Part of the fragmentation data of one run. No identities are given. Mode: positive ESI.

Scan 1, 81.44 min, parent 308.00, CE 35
- 174.84 | 2
- 179.93 | 1
- 201.88 | 12
- 208.05 | 4
- 209.07 | 2
- 243.91 | 39
- 244.92 | 5
- 265.84 | 29
- 279.95 | 74
- 280.95 | 2
- 290.03 | 5
- 307.94 | 100

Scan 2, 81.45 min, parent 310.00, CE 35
- 201.95 | 4
- 203.90 | 7
- 208.01 | 2
- 209.00 | 2
- 244.07 | 14
- 245.26 | 4
- 245.92 | 22
- 247.05 | 3
- 267.82 | 33
- 281.86 | 72
- 292.03 | 4
- 309.89 | 100

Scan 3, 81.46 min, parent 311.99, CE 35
- 114.00 | 1
- 176.95 | 2
- 181.98 | 2
- 203.80 | 7
- 205.77 | 4
- 208.15 | 2
- 209.76 | 2
- 210.95 | 2
- 218.12 | 1
- 246.02 | 24
- 247.10 | 5
- 247.89 | 18
- 251.95 | 4
- 265.96 | 2
- 269.76 | 42
- 270.80 | 2
- 276.13 | 3
- 283.96 | 72
- 285.08 | 4
- 294.07 | 13
- 295.14 | 4
- 311.90 | 100

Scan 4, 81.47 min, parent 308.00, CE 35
- 174.80 | 1
- 201.92 | 10
- 207.86 | 3
- 208.98 | 3
- 243.94 | 39
- 244.96 | 4
- 265.80 | 32
- 279.85 | 71
- 280.88 | 3
- 289.96 | 5
- 307.88 | 100

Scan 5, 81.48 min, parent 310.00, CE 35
- 201.93 | 3
- 203.90 | 7
- 207.97 | 2
- 208.99 | 3
- 209.97 | 1
- 243.94 | 12
- 245.26 | 5
- 245.94 | 21
- 246.91 | 3
- 267.85 | 30
- 281.89 | 71
- 292.02 | 3
- 309.84 | 100

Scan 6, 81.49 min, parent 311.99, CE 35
- 113.85 | 2
- 176.85 | 4
- 203.86 | 6
- 208.04 | 2
- 208.94 | 1
- 209.89 | 2
- 210.97 | 4
- 226.99 | 3
- 241.76 | 2
- 244.31 | 2
- 245.92 | 36
- 247.06 | 7
- 247.92 | 9
- 265.95 | 4
- 267.70 | 2
- 269.83 | 35
- 270.70 | 3
- 283.87 | 74
- 284.79 | 2
- 294.03 | 14
- 294.99 | 6
- 311.85 | 100

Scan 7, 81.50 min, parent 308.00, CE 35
- 174.87 | 2
- 201.88 | 10
- 207.98 | 2
- 209.01 | 2
- 243.88 | 40
- 244.95 | 5
- 265.85 | 30
- 279.89 | 74
- 280.89 | 2
- 290.05 | 6
- 307.86 | 100

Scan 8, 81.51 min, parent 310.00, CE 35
- 201.91 | 3
- 203.92 | 7
- 208.97 | 2
- 243.96 | 13
- 244.91 | 2
- 245.97 | 26
- 246.99 | 3
- 267.86 | 32
- 281.92 | 76
- 292.17 | 3
- 309.90 | 100

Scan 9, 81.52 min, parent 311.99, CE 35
- 203.93 | 7
- 205.74 | 5
- 209.88 | 5
- 210.95 | 3
- 214.24 | 2
- 239.17 | 2
- 245.97 | 24
- 247.80 | 14
- 248.87 | 5
- 251.93 | 3
- 252.61 | 2
- 266.03 | 4
- 266.94 | 2
- 269.86 | 51
- 270.95 | 6
- 276.49 | 2
- 283.96 | 89
- 294.12 | 19
- 295.01 | 6
- 312.06 | 100

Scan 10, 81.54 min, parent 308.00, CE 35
- 174.86 | 2
- 201.88 | 12
- 207.90 | 3
- 209.01 | 4
- 243.90 | 37
- 244.91 | 6
- 265.85 | 32
- 279.91 | 69
- 281.02 | 2
- 290.09 | 6
- 307.90 | 100

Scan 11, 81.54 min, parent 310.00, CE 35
- 201.89 | 3
- 203.90 | 7
- 208.09 | 2
- 243.97 | 14
- 245.85 | 28
- 247.08 | 2
- 267.92 | 31
- 281.88 | 74
- 292.05 | 3
- 309.89 | 100

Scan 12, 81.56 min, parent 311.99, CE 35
- 203.80 | 6
- 205.90 | 3
- 210.85 | 3
- 218.11 | 2
- 241.88 | 2
- 245.90 | 23
- 246.92 | 4
- 247.96 | 16
- 249.11 | 5
- 269.76 | 32
- 271.07 | 2
- 275.98 | 2
- 283.86 | 78
- 284.83 | 2
- 293.91 | 14
- 294.82 | 3
- 302.87 | 2
- 312.03 | 100

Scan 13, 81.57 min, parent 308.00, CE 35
- 174.85 | 3
- 201.92 | 13
- 207.97 | 3
- 208.94 | 4
- 243.94 | 42
- 244.91 | 5
- 265.85 | 40
- 279.89 | 79
- 280.96 | 2
- 290.01 | 6
- 307.88 | 100

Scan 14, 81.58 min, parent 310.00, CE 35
- 176.82 | 2
- 201.95 | 3
- 203.80 | 7
- 207.96 | 2
- 208.92 | 2
- 243.94 | 12
- 245.16 | 3
- 245.96 | 25
- 247.08 | 3
- 267.78 | 29
- 281.84 | 71
- 292.08 | 3
- 309.85 | 100

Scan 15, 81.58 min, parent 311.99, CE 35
- 176.93 | 2
- 182.06 | 2
- 204.00 | 7
- 205.74 | 4
- 209.88 | 3
- 245.96 | 28
- 247.00 | 5
- 247.99 | 14
- 254.05 | 3
- 268.22 | 2
- 269.81 | 27
- 281.11 | 2
- 283.90 | 98
- 284.90 | 3
- 294.18 | 11
- 295.16 | 5
- 311.94 | 100

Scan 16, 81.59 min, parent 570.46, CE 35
- 327.06 | 2
- 371.12 | 100
- 541.45 | 15
- 548.29 | 2
- 552.44 | 5
- 553.07 | 34

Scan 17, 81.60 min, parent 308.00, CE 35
- 174.82 | 1
- 201.92 | 12
- 207.91 | 3
- 209.03 | 2
- 243.87 | 39
- 245.00 | 6
- 265.88 | 31
- 271.85 | 1
- 279.88 | 68
- 280.83 | 2
- 290.12 | 5
- 307.93 | 100

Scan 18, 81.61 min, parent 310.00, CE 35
- 201.91 | 3
- 203.85 | 6
- 207.95 | 2
- 208.96 | 3
- 243.94 | 14
- 245.90 | 28
- 246.87 | 4
- 267.90 | 33
- 281.89 | 78
- 292.15 | 3
- 309.84 | 100

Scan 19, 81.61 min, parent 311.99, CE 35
- 113.94 | 3
- 156.04 | 4
- 181.98 | 2
- 203.87 | 12
- 205.84 | 4
- 209.00 | 2
- 210.01 | 3
- 211.08 | 5
- 245.91 | 29
- 247.05 | 7
- 247.96 | 12
- 269.83 | 41
- 276.91 | 2
- 283.90 | 91
- 284.95 | 2
- 294.04 | 17
- 294.98 | 3
- 311.92 | 100

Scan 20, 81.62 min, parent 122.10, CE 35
- 121.89 | 100

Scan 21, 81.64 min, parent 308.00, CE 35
- 174.86 | 2
- 179.87 | 2
- 201.78 | 11
- 207.95 | 4
- 208.94 | 3
- 243.92 | 40
- 244.97 | 6
- 265.79 | 30
- 266.93 | 2
- 279.89 | 76
- 290.09 | 5
- 307.84 | 100

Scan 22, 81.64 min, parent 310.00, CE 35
- 201.88 | 3
- 203.92 | 7
- 208.21 | 2
- 209.10 | 2
- 243.97 | 13
- 245.92 | 28
- 247.02 | 3
- 267.87 | 32
- 281.90 | 67
- 282.87 | 1
- 292.05 | 4
- 309.92 | 100

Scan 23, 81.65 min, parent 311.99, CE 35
- 155.96 | 2
- 203.95 | 8
- 205.28 | 3
- 210.10 | 1
- 211.00 | 2
- 227.14 | 2
- 242.04 | 2
- 245.96 | 22
- 247.00 | 6
- 248.06 | 12
- 248.97 | 1
- 253.96 | 2
- 266.15 | 2
- 266.97 | 2
- 269.87 | 32
- 281.05 | 2
- 283.87 | 65
- 284.76 | 3
- 294.04 | 10
- 294.96 | 5
- 311.87 | 100

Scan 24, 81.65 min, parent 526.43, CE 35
- 327.10 | 100
- 508.45 | 8
- 509.10 | 52

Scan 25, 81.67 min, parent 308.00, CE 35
- 179.90 | 1
- 201.84 | 10
- 207.96 | 2
- 209.06 | 3
- 243.90 | 38
- 244.98 | 6
- 265.88 | 29
- 279.85 | 64
- 280.92 | 3
- 290.16 | 6
- 307.90 | 100

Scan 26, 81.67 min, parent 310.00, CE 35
- 201.92 | 3
- 203.97 | 6
- 208.08 | 2
- 208.97 | 2
- 243.93 | 14
- 244.95 | 2
- 245.94 | 27
- 247.04 | 3
- 267.87 | 31
- 281.92 | 73
- 291.74 | 2
- 309.97 | 100

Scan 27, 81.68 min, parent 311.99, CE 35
- 148.80 | 2
- 156.11 | 2
- 176.79 | 2
- 203.85 | 6
- 205.91 | 5
- 207.94 | 2
- 208.81 | 2
- 211.16 | 2
- 214.10 | 2
- 245.96 | 30
- 247.19 | 6
- 248.00 | 13
- 254.10 | 2
- 266.11 | 3
- 269.83 | 32
- 271.01 | 4
- 276.67 | 3
- 283.98 | 83
- 285.05 | 3
- 294.11 | 12
- 295.05 | 6
- 311.93 | 100

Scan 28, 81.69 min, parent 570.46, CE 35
- 371.09 | 100
- 541.42 | 9
- 553.03 | 28
- 561.61 | 3

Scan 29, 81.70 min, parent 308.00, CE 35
- 174.82 | 2
- 201.83 | 11
- 207.93 | 2
- 209.00 | 4
- 237.91 | 2
- 243.93 | 38
- 244.99 | 6
- 265.84 | 34
- 279.87 | 75
- 289.96 | 5
- 307.95 | 100

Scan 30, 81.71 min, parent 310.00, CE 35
- 201.97 | 4
- 203.87 | 9
- 208.01 | 2
- 209.04 | 2
- 243.96 | 12
- 245.87 | 28
- 247.02 | 4
- 267.82 | 36
- 281.92 | 72
- 292.14 | 2
- 309.85 | 100

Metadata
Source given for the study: Solanum lycopersicum
Mass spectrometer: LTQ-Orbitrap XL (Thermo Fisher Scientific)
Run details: tissue: fruit; isolate: KTP001; dev stage: stage 3 fruit; organism: Solanum lycopersicum
Title: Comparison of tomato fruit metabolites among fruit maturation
